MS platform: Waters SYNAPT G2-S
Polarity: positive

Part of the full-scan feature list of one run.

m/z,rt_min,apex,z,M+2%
173.984,0.27,3.4e2,-,-
207.985,0.30,2.6e2,-,-
169.933,0.30,2.5e2,-,-
413.265,0.44,1.3e3,-,-
159.957,0.44,7.6e2,-,-
199.181,0.44,2.2e2,-,-
171.149,0.57,5.2e2,-,-
123.055,0.77,1.4e3,-,-
126.055,0.77,1.0e3,-,-
129.066,0.77,1.0e3,-,-
155.082,0.77,6.5e2,-,-
156.065,0.85,1.3e3,-,-
221.064,0.85,1.3e3,-,-
149.046,0.91,1.4e3,-,-
112.040,0.91,1.1e3,-,-
265.084,0.91,1.1e3,-,-
302.085,0.91,8.9e2,-,-
122.024,0.91,8.9e2,-,-
231.097,0.91,8.7e2,-,-
261.987,0.91,7.1e2,-,-
129.018,0.91,6.6e2,-,-
223.938,0.91,6.2e2,-,-
124.040,0.91,5.2e2,-,-
173.056,0.99,1.3e3,-,-
241.080,0.99,1.1e3,-,-
173.962,0.99,9.0e2,-,-
186.992,0.99,7.5e2,-,-
196.059,0.99,7.4e2,-,-
418.132,0.99,7.3e2,-,-
138.067,0.99,5.4e2,-,-
181.059,0.99,4.8e2,-,-
188.128,0.99,4.7e2,-,-
157.048,1.05,1.3e3,-,-
151.039,1.05,1.3e3,-,-
111.008,1.05,8.6e2,-,-
227.102,1.05,8.5e2,-,-
154.086,1.05,8.2e2,-,-
124.991,1.05,6.9e2,-,-
168.981,1.05,6.0e2,-,-
156.987,1.05,5.3e2,-,-
378.141,1.05,4.5e2,-,-
206.042,1.05,3.8e2,-,-
155.950,1.05,3.7e2,-,-
303.070,1.10,1.1e3,-,-
122.026,1.10,1.0e3,-,-
366.041,1.10,9.5e2,-,-
284.074,1.10,7.3e2,-,-
176.041,1.10,7.1e2,-,-
172.097,1.10,6.9e2,-,-
295.085,1.10,6.8e2,-,-
131.951,1.10,3.3e2,-,-
309.083,1.10,2.9e2,-,-
310.100,1.18,1.3e3,-,-
198.074,1.18,1.3e3,-,-
270.108,1.18,1.2e3,-,-
154.062,1.18,1.2e3,-,-
311.037,1.18,1.2e3,-,-
288.119,1.18,1.0e3,-,-
349.138,1.18,9.2e2,-,-
249.055,1.18,9.0e2,-,-
256.092,1.18,8.7e2,-,-
350.123,1.18,8.3e2,-,-
230.082,1.18,7.6e2,-,-
258.111,1.18,7.2e2,-,-
229.069,1.18,4.7e2,-,-
225.086,1.18,4.0e2,-,-
149.071,1.24,1.2e3,-,-
168.029,1.24,9.6e2,-,-
238.960,1.24,7.7e2,-,-
270.094,1.24,6.5e2,-,-
171.096,1.24,6.3e2,-,-
202.086,1.24,5.1e2,-,-
164.107,1.24,4.7e2,-,-
254.081,1.24,3.5e2,-,-
153.911,1.24,2.6e2,-,-
229.032,1.32,7.9e2,-,-
308.084,1.32,5.5e2,-,-
191.032,1.32,4.3e2,-,-
115.039,1.32,3.4e2,-,-
294.191,1.32,2.7e2,-,-
234.042,1.38,8.8e2,-,-
143.002,1.38,4.7e2,-,-
141.019,1.38,3.2e2,-,-
117.935,1.38,2.9e2,-,-
222.038,1.45,8.8e2,-,-
159.957,1.45,6.1e2,-,-
115.967,1.45,4.2e2,-,-
191.940,1.45,2.9e2,-,-
263.137,1.45,2.8e2,-,-
112.076,1.51,1.4e3,-,-
137.988,1.51,8.1e2,-,-
243.085,1.51,7.7e2,-,-
381.019,1.51,6.8e2,-,-
182.996,1.51,5.1e2,-,-
151.923,1.51,4.1e2,-,-
139.988,1.51,2.2e2,-,-
195.912,1.57,8.5e2,-,-
212.103,1.57,5.3e2,-,-
158.081,1.78,1.4e3,-,-
366.176,1.78,1.4e3,-,-
137.071,1.78,1.2e3,-,-
210.076,1.84,6.3e2,-,-
169.049,1.92,1.4e3,-,-
378.080,1.92,1.3e3,-,-
264.123,1.92,1.3e3,-,-
413.105,1.92,1.1e3,-,-
370.112,1.92,1.0e3,-,-
162.092,1.92,7.1e2,-,-
162.022,1.98,1.3e3,-,-
266.103,1.98,9.2e2,-,-
218.081,2.04,1.2e3,-,-
234.112,2.04,9.5e2,-,-
288.125,2.04,9.1e2,-,-
181.086,2.12,1.4e3,-,-
383.094,2.12,1.3e3,-,-
206.081,2.12,1.3e3,-,-
439.120,2.12,8.1e2,-,-
359.131,2.18,1.4e3,-,-
205.085,2.18,1.4e3,-,-
135.081,2.18,1.3e3,-,-
183.101,2.18,1.2e3,-,-
235.059,2.18,1.2e3,-,-
443.189,2.18,1.2e3,-,-
379.099,2.18,1.1e3,-,-
131.086,2.26,1.1e3,-,-
263.089,2.40,1.1e3,-,-
153.091,2.40,8.6e2,-,-
253.104,2.40,7.9e2,-,-
429.172,2.40,7.3e2,-,-
209.154,2.40,6.3e2,-,-
371.130,2.46,1.2e3,-,-
307.116,2.46,1.1e3,-,-
189.091,2.46,1.1e3,-,-
149.024,2.46,1.0e3,-,-
249.146,2.46,1.0e3,-,-
259.108,2.46,7.5e2,-,-
219.138,2.52,6.4e2,-,-
309.179,2.60,9.0e2,-,-
399.163,2.60,7.8e2,-,-
144.081,2.66,1.4e3,-,-
143.086,2.66,4.7e2,-,-
385.182,2.66,4.1e2,-,-
201.164,2.74,1.3e3,-,-
121.102,2.74,1.3e3,-,-
163.112,2.74,1.2e3,-,-
147.117,2.74,1.2e3,-,-
137.096,2.74,1.0e3,-,-
175.112,2.74,9.8e2,-,-
171.116,2.74,7.9e2,-,-
173.096,2.74,6.1e2,-,-
175.076,2.79,1.4e3,-,-
201.956,2.79,1.1e3,-,-
128.063,2.79,9.2e2,-,-
129.070,2.79,8.8e2,-,-
297.131,2.79,6.7e2,-,-
201.125,2.87,1.4e3,-,-
421.147,2.87,1.3e3,-,-
307.115,2.87,1.3e3,-,-
445.168,2.87,7.4e2,-,-
285.132,2.87,7.3e2,-,-
140.068,2.93,1.2e3,-,-
281.136,2.93,1.1e3,-,-
417.113,2.93,8.0e2,-,-
361.127,2.93,4.5e2,-,-
136.049,2.99,8.0e2,-,-
319.130,2.99,7.4e2,-,-
199.148,2.99,7.2e2,-,-
421.110,2.99,5.7e2,-,-
224.031,2.99,4.2e2,-,-
157.101,2.99,4.0e2,-,-
467.152,3.07,1.3e3,-,-
195.114,3.07,4.9e2,-,-
323.158,3.13,1.3e3,-,-
134.061,3.13,1.1e3,-,-
233.154,3.13,9.5e2,-,-
411.166,3.13,6.7e2,-,-
295.187,3.13,5.6e2,-,-
208.944,3.13,4.3e2,-,-
337.162,3.13,3.9e2,-,-
119.049,3.21,1.2e3,-,-
153.055,3.21,1.2e3,-,-
449.175,3.21,1.0e3,-,-
302.102,3.21,8.9e2,-,-
207.111,3.21,7.0e2,-,-
293.137,3.21,5.8e2,-,-
232.997,3.21,2.9e2,-,-
253.105,3.26,1.1e3,-,-
132.081,3.26,8.0e2,-,-
279.123,3.26,7.5e2,-,-
405.116,3.26,5.6e2,-,-
195.067,3.26,4.5e2,-,-
454.213,3.26,4.0e2,-,-
159.080,3.26,3.4e2,-,-
229.141,3.34,1.4e3,-,-
230.037,3.34,1.3e3,-,-
427.193,3.34,1.2e3,-,-
666.078,3.34,9.8e2,-,-
306.134,3.34,2.7e2,-,-
250.111,3.40,1.0e3,-,-
239.125,3.40,9.2e2,-,-
235.131,3.40,8.7e2,-,-
267.158,3.40,7.2e2,-,-
401.119,3.40,3.3e2,-,-
195.137,3.40,2.6e2,-,-
124.956,3.40,2.6e2,-,-
469.180,3.46,1.3e3,-,-
346.155,3.46,1.0e3,-,-
429.210,3.46,9.9e2,-,-
288.126,3.46,6.8e2,-,-
233.152,3.46,3.7e2,-,-
457.204,3.46,2.7e2,-,-
401.142,3.54,6.6e2,-,-
277.144,3.54,3.6e2,-,-
309.169,3.54,3.6e2,-,-
453.213,3.54,3.4e2,-,-
129.016,3.54,1.9e2,-,-
367.136,3.60,1.1e3,-,-
259.096,3.60,9.4e2,-,-
109.101,3.60,7.6e2,-,-
102.013,3.60,4.1e2,-,-
455.192,3.60,3.8e2,-,-
236.168,3.60,2.1e2,-,-
199.021,3.67,1.1e3,-,-
137.096,3.67,4.6e2,-,-
387.158,3.73,8.5e2,-,-
573.088,3.73,8.2e2,-,-
165.054,3.73,7.0e2,-,-
209.939,3.73,5.5e2,-,-
196.912,3.73,3.5e2,-,-
401.135,3.73,2.6e2,-,-
326.196,3.81,1.2e3,-,-
497.127,3.81,1.0e3,-,-
263.088,3.81,8.9e2,-,-
211.062,3.81,6.0e2,-,-
211.130,3.81,4.9e2,-,-
137.060,3.87,1.3e3,-,-
215.107,3.87,1.0e3,-,-
423.125,3.87,8.4e2,-,-
421.110,3.87,4.4e2,-,-
177.091,3.87,3.9e2,-,-
245.893,3.87,3.7e2,-,-
250.900,3.87,3.3e2,-,-
280.094,3.87,2.5e2,-,-
173.133,3.93,9.8e2,-,-
575.088,3.93,4.4e2,-,-
454.209,4.00,8.9e2,-,-
523.251,4.00,7.1e2,1,-
275.125,4.00,3.7e2,-,-
145.930,4.00,3.3e2,-,-
289.102,4.00,3.3e2,-,-
541.987,4.06,1.1e3,-,-
471.183,4.06,1.0e3,-,-
217.030,4.06,9.9e2,-,-
189.091,4.06,9.3e2,-,-
183.066,4.06,7.8e2,-,-
541.999,4.06,6.0e2,-,-
282.222,4.06,3.5e2,-,-
231.102,4.06,3.5e2,-,-
101.940,4.06,2.4e2,-,-
151.040,4.06,2.1e2,-,-
233.078,4.14,1.3e3,-,-
154.063,4.14,1.1e3,-,-
309.178,4.14,5.7e2,-,-
205.085,4.14,3.8e2,-,-
431.133,4.14,3.0e2,-,-
191.940,4.20,9.4e2,-,-
175.148,4.20,7.6e2,-,-
455.186,4.20,6.4e2,-,-
112.956,4.20,6.2e2,-,-
151.923,4.20,6.0e2,-,-
131.951,4.20,5.2e2,-,-
209.929,4.20,4.0e2,-,-
369.116,4.20,2.1e2,-,-
215.126,4.28,9.9e2,-,-
672.082,4.28,9.2e2,-,-
473.199,4.28,8.2e2,-,-
149.096,4.28,8.1e2,-,-
294.008,4.28,7.2e2,-,-
385.146,4.33,9.9e2,-,-
413.140,4.33,8.1e2,-,-
229.156,4.33,7.1e2,-,-
159.029,4.39,1.3e3,-,-
143.086,4.39,1.3e3,-,-
382.069,4.39,1.3e3,-,-
128.063,4.39,1.2e3,-,-
109.101,4.39,1.0e3,-,-
235.096,4.39,9.5e2,-,-
232.997,4.39,9.3e2,-,-
189.128,4.39,9.2e2,-,-
159.080,4.39,9.1e2,-,-
183.115,4.39,8.6e2,-,-
213.127,4.39,8.3e2,-,-
141.070,4.39,8.0e2,-,-
157.101,4.39,7.6e2,-,-
207.137,4.39,6.4e2,-,-
237.148,4.39,6.4e2,-,-
173.096,4.39,6.2e2,-,-
217.123,4.39,5.9e2,-,-
145.065,4.39,5.0e2,-,-
339.175,4.39,4.0e2,-,-
161.133,4.39,3.6e2,-,-
209.083,4.39,3.5e2,-,-
235.133,4.47,1.1e3,-,-
175.112,4.47,9.7e2,-,-
251.124,4.47,3.5e2,-,-
114.972,4.53,6.1e2,-,-
149.023,4.53,3.5e2,-,-
196.913,4.53,2.9e2,-,-
273.111,4.61,5.4e2,-,-
129.070,4.61,5.0e2,-,-
223.169,4.67,8.4e2,-,-
241.071,4.67,6.7e2,-,-
281.173,4.67,6.6e2,-,-
486.230,4.67,3.1e2,-,-
479.118,4.75,7.4e2,-,-
233.152,4.75,6.1e2,-,-
237.934,4.75,5.7e2,-,-
323.183,4.75,2.3e2,-,-
307.115,4.80,8.9e2,-,-
163.076,4.80,7.7e2,-,-
130.967,4.80,6.1e2,-,-
245.894,4.80,5.3e2,-,-
287.100,4.80,5.0e2,-,-
179.065,4.80,2.7e2,-,-
134.059,4.80,1.8e2,-,-
201.074,4.80,1.8e2,-,-
268.910,4.86,1.1e3,-,-
537.228,4.86,9.9e2,-,-
193.918,4.86,3.7e2,-,-
213.110,4.86,3.7e2,-,-
181.932,4.86,3.3e2,-,-
184.886,4.86,3.2e2,-,-
201.888,4.86,2.9e2,-,-
261.132,4.86,2.5e2,-,-
385.149,4.94,5.2e2,-,-
289.104,4.94,5.0e2,-,-
102.013,4.94,3.7e2,-,-
486.236,4.94,2.2e2,-,-
105.034,4.94,1.6e2,-,-
168.102,4.99,1.2e3,-,-
144.992,4.99,1.1e3,-,-
158.962,4.99,8.3e2,-,-
181.085,4.99,7.1e2,-,-
142.966,4.99,6.5e2,-,-
245.116,4.99,6.2e2,-,-
214.917,4.99,6.1e2,-,-
116.951,4.99,4.2e2,-,-
120.081,4.99,3.8e2,-,-
156.043,4.99,3.1e2,-,-
185.114,4.99,2.8e2,-,-
172.070,4.99,2.7e2,-,-
190.933,5.07,1.3e3,-,-
218.928,5.07,8.4e2,-,-
245.164,5.07,4.2e2,-,-
111.968,5.07,3.2e2,-,-
411.238,5.07,3.1e2,-,-
322.176,5.07,2.9e2,-,-
194.928,5.07,2.6e2,-,-
159.957,5.13,1.4e3,1,-
209.939,5.13,8.5e2,-,-
151.922,5.13,8.0e2,-,-
193.131,5.13,2.8e2,-,-
150.915,5.13,2.2e2,-,-
269.907,5.13,2.2e2,-,-
276.884,5.13,1.8e2,-,-
429.172,5.21,1.1e3,-,-
126.972,5.21,1.1e3,-,-
236.938,5.21,8.3e2,-,-
191.143,5.21,7.6e2,-,-
383.132,5.21,5.6e2,-,-
250.900,5.21,3.8e2,-,-
135.993,5.21,2.5e2,-,-
101.987,5.21,1.7e2,-,-
235.169,5.27,1.1e3,-,-
217.158,5.27,1.1e3,-,-
141.959,5.27,8.6e2,-,-
130.978,5.27,3.4e2,-,-
230.891,5.27,1.6e2,-,-
171.149,5.32,6.4e2,-,-
209.927,5.32,3.6e2,-,-
309.180,5.32,2.8e2,-,-
407.130,5.40,1.2e3,-,-
331.209,5.40,7.7e2,-,-
167.917,5.40,5.6e2,-,-
208.943,5.40,5.4e2,-,-
192.948,5.40,4.6e2,-,-
213.923,5.40,1.9e2,-,-
286.921,5.40,1.9e2,-,-
115.055,5.46,1.4e3,-,-
133.065,5.46,1.3e3,-,-
117.935,5.46,7.8e2,-,-
425.138,5.46,5.1e2,-,-
245.077,5.54,5.7e2,-,-
225.146,5.54,4.6e2,-,-
453.212,5.73,4.5e2,-,-
141.067,5.73,3.5e2,-,-
203.106,5.79,1.3e3,-,-
173.079,5.79,9.1e2,-,-
412.166,5.79,6.7e2,-,-
486.233,5.87,1.3e3,-,-
